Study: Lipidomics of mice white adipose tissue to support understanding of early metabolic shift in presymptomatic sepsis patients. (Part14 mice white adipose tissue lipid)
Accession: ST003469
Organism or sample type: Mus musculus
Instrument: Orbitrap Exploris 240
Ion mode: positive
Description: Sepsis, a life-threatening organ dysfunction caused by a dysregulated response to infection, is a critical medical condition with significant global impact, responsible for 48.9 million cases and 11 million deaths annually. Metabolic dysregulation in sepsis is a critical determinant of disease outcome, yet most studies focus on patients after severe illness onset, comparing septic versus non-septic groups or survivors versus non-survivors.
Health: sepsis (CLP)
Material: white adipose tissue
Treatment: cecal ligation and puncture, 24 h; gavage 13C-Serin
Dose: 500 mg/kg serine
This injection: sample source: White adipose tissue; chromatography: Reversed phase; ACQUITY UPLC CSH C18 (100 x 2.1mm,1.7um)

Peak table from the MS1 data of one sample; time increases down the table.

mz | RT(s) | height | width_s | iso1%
680.544 | 582 | 7.6e5 | 3 | -
578.511 | 584 | 1.1e6 | 7 | 41
611.608 | 585 | 2.5e6 | 9 | 53
794.606 | 585 | 2.2e6 | 12 | 56
577.479 | 585 | 7.0e5 | 9 | -
1098.011 | 586 | 7.4e5 | 6 | 72
1347.102 | 586 | 7.2e5 | 9 | 49
578.478 | 586 | 6.8e5 | 9 | -
636.519 | 586 | 1.5e6 | 9 | 57
726.542 | 587 | 3.7e6 | 12 | -
576.475 | 587 | 1.5e6 | 9 | -
647.458 | 587 | 8.4e5 | 8 | 47
678.532 | 588 | 1.5e6 | 8 | 58
770.560 | 588 | 1.4e6 | 10 | -
787.528 | 588 | 1.4e6 | 13 | -
1346.097 | 588 | 7.9e5 | 7 | -
771.610 | 588 | 1.5e6 | 11 | -
925.273 | 588 | 8.5e5 | 15 | -
628.195 | 589 | 7.4e5 | 112 | -
818.078 | 589 | 6.6e5 | 9 | -
412.778 | 589 | 6.6e5 | 16 | -
806.076 | 590 | 8.1e5 | 8 | 76
498.451 | 590 | 7.3e5 | 9 | -
772.614 | 590 | 6.5e5 | 7 | -
770.606 | 591 | 2.9e6 | 12 | -
848.555 | 591 | 2.5e6 | 10 | 51
732.590 | 591 | 2.0e6 | 12 | 55
870.551 | 591 | 8.8e5 | 15 | 58
814.534 | 591 | 8.8e5 | 10 | 53
797.589 | 591 | 7.1e5 | 6 | 88
894.557 | 591 | 6.5e5 | 9 | -
824.556 | 591 | 3.8e6 | 12 | 52
810.092 | 591 | 8.9e5 | 5 | -
720.549 | 591 | 8.5e5 | 10 | -
926.267 | 591 | 8.4e5 | 11 | -
688.526 | 592 | 2.1e6 | 12 | 42
805.578 | 592 | 7.0e5 | 4 | -
817.575 | 592 | 6.5e5 | 10 | -
566.478 | 593 | 5.2e6 | 9 | 42
834.220 | 593 | 3.5e6 | 9 | -
836.219 | 593 | 2.5e6 | 9 | 52
682.634 | 593 | 8.8e5 | 8 | -
835.221 | 595 | 2.9e6 | 9 | -
739.547 | 595 | 1.5e6 | 16 | 34
587.408 | 595 | 1.2e6 | 9 | 54
922.216 | 595 | 1.2e6 | 7 | 89
594.509 | 595 | 7.9e5 | 7 | 46
604.494 | 595 | 7.0e5 | 16 | -
818.567 | 595 | 6.7e5 | 8 | -
571.434 | 596 | 1.5e6 | 9 | 50
224.128 | 596 | 9.0e5 | 202 | -
738.543 | 597 | 3.5e6 | 15 | -
590.515 | 597 | 7.0e5 | 12 | -
637.424 | 597 | 7.0e5 | 9 | 44
616.493 | 598 | 1.8e6 | 12 | 49
547.434 | 599 | 6.6e5 | 11 | 39
692.524 | 599 | 6.9e5 | 10 | -
582.510 | 600 | 1.5e6 | 9 | 37
467.446 | 600 | 1.2e6 | 18 | 35
662.537 | 600 | 8.7e5 | 10 | 57
587.465 | 600 | 7.4e5 | 9 | 52
664.551 | 600 | 6.6e5 | 17 | 45
718.602 | 601 | 7.4e5 | 10 | 43
700.528 | 602 | 3.3e6 | 11 | 48
636.520 | 602 | 1.7e6 | 13 | 42
690.567 | 602 | 1.7e6 | 12 | -
795.570 | 602 | 1.5e6 | 23 | 33
580.530 | 602 | 1.1e6 | 9 | 38
641.476 | 603 | 6.8e5 | 14 | 49
746.629 | 603 | 8.2e5 | 12 | 53
691.570 | 604 | 8.7e5 | 11 | -
610.504 | 604 | 7.5e5 | 11 | 43
484.472 | 607 | 7.2e5 | 17 | -
540.535 | 607 | 6.7e5 | 18 | -
750.544 | 607 | 4.6e6 | 11 | 55
496.472 | 609 | 7.3e5 | 10 | 38
552.535 | 610 | 1.1e6 | 11 | 36
692.583 | 611 | 2.1e6 | 15 | -
768.554 | 611 | 1.1e6 | 11 | 52
748.644 | 611 | 9.8e5 | 11 | -
538.519 | 611 | 9.6e5 | 17 | 41
720.612 | 611 | 8.5e5 | 13 | 49
674.536 | 611 | 7.5e5 | 12 | 40
734.628 | 611 | 6.8e5 | 15 | 41
748.585 | 612 | 3.4e6 | 15 | 49
697.534 | 612 | 7.2e5 | 10 | 67
1013.267 | 613 | 7.6e5 | 10 | 94
1012.268 | 613 | 6.6e5 | 9 | -
515.443 | 613 | 8.7e5 | 11 | 37
749.648 | 613 | 7.2e5 | 7 | -
726.543 | 614 | 3.8e6 | 14 | 49
984.236 | 614 | 2.6e6 | 10 | 98
493.462 | 614 | 1.4e6 | 17 | -
693.586 | 614 | 1.1e6 | 14 | -
475.451 | 614 | 9.4e5 | 11 | 34
808.583 | 615 | 5.4e6 | 10 | 49
564.535 | 615 | 7.8e5 | 13 | 47
688.528 | 617 | 5.2e6 | 11 | 45
662.535 | 617 | 1.1e6 | 9 | 37
613.424 | 617 | 1.1e6 | 20 | 42
